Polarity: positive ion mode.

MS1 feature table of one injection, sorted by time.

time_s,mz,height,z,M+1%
662,165.987,1.3e1,-,-
662,159.970,1.3e1,-,-
664,278.224,4.5e1,-,-
664,169.978,1.3e1,-,-
667,558.167,3.8e1,-,-
667,186.966,3.7e1,-,-
667,559.173,3.0e1,-,-
667,561.175,2.1e1,-,-
667,259.209,1.5e1,-,-
667,469.239,2.9e1,-,-
667,558.178,2.1e1,-,-
667,470.237,1.7e1,-,-
668,467.125,1.3e1,-,-
669,184.985,2.6e1,-,-
669,528.237,1.9e1,-,-
669,158.006,1.1e1,-,-
670,139.988,3.8e1,-,-
671,494.328,1.4e1,-,-
672,128.953,3.0e1,-,-
672,111.983,2.2e1,-,-
673,143.960,1.9e1,-,-
674,542.324,4.4e1,-,-
674,619.255,1.8e1,-,-
674,452.243,3.7e1,-,-
674,110.020,3.1e1,-,-
675,154.993,1.7e1,-,-
676,240.102,1.8e1,-,-
676,113.018,1.2e1,-,-
676,635.204,5.2e1,-,-
676,141.961,4.3e1,-,-
676,182.984,2.1e1,-,-
677,633.205,5.7e1,-,-
677,601.268,4.9e1,1,43
677,115.964,2.3e1,-,-
677,158.005,1.2e1,-,-
678,140.997,1.9e1,-,-
678,535.208,1.3e1,-,-
679,113.965,4.6e1,-,-
679,111.984,1.4e1,-,-
679,241.889,1.3e1,-,-
679,497.316,4.9e1,1,31
679,261.221,3.1e1,-,-
679,568.228,1.4e1,-,-
679,279.237,1.2e1,-,-
680,143.964,2.8e1,-,-
680,561.277,2.3e1,-,-
680,532.355,2.1e1,-,-
680,636.200,2.0e1,-,-
680,569.247,1.6e1,-,-
680,632.202,2.1e1,-,-
680,452.243,1.3e1,-,-
681,523.282,3.9e1,-,-
681,111.522,2.3e1,-,-
681,482.320,2.2e1,-,-
682,128.953,2.5e1,-,-
682,184.988,3.4e1,-,-
682,143.959,2.4e1,-,-
682,337.280,1.9e1,-,-
683,596.306,1.3e1,-,-
683,636.217,1.2e1,-,-
684,186.961,2.7e1,-,-
684,100.011,1.3e1,-,-
685,130.969,2.3e1,-,-
685,143.965,2.0e1,-,-
686,505.254,5.5e1,-,-
686,558.169,3.6e1,-,-
686,460.285,2.7e1,-,-
686,983.559,2.0e1,-,-
686,300.983,1.2e1,-,-
687,470.244,4.7e1,-,-
687,139.990,4.4e1,-,-
687,561.178,3.4e1,-,-
687,241.195,1.8e1,-,-
687,334.251,4.7e1,-,-
687,259.208,4.2e1,-,-
687,471.140,2.3e1,-,-
687,275.205,2.2e1,-,-
687,563.182,2.0e1,-,-
687,600.187,1.1e1,-,-
688,110.018,3.5e1,-,-
688,229.052,2.5e1,-,-
689,507.277,5.0e1,-,-
689,141.962,3.8e1,-,-
689,337.275,2.2e1,-,-
689,530.251,2.1e1,-,-
690,507.266,5.2e1,-,-
690,619.252,1.8e1,-,-
690,288.632,2.1e1,-,-
690,522.724,1.7e1,-,-
691,562.190,1.2e1,-,-
692,113.018,1.9e1,-,-
693,489.262,2.9e1,-,-
693,334.247,2.8e1,-,-
694,635.210,3.5e1,-,-
694,229.050,1.5e1,-,-
694,635.200,3.2e1,-,-
694,633.191,3.0e1,-,-
694,497.312,2.9e1,-,-
694,543.280,2.2e1,-,-
694,632.199,1.6e1,-,-
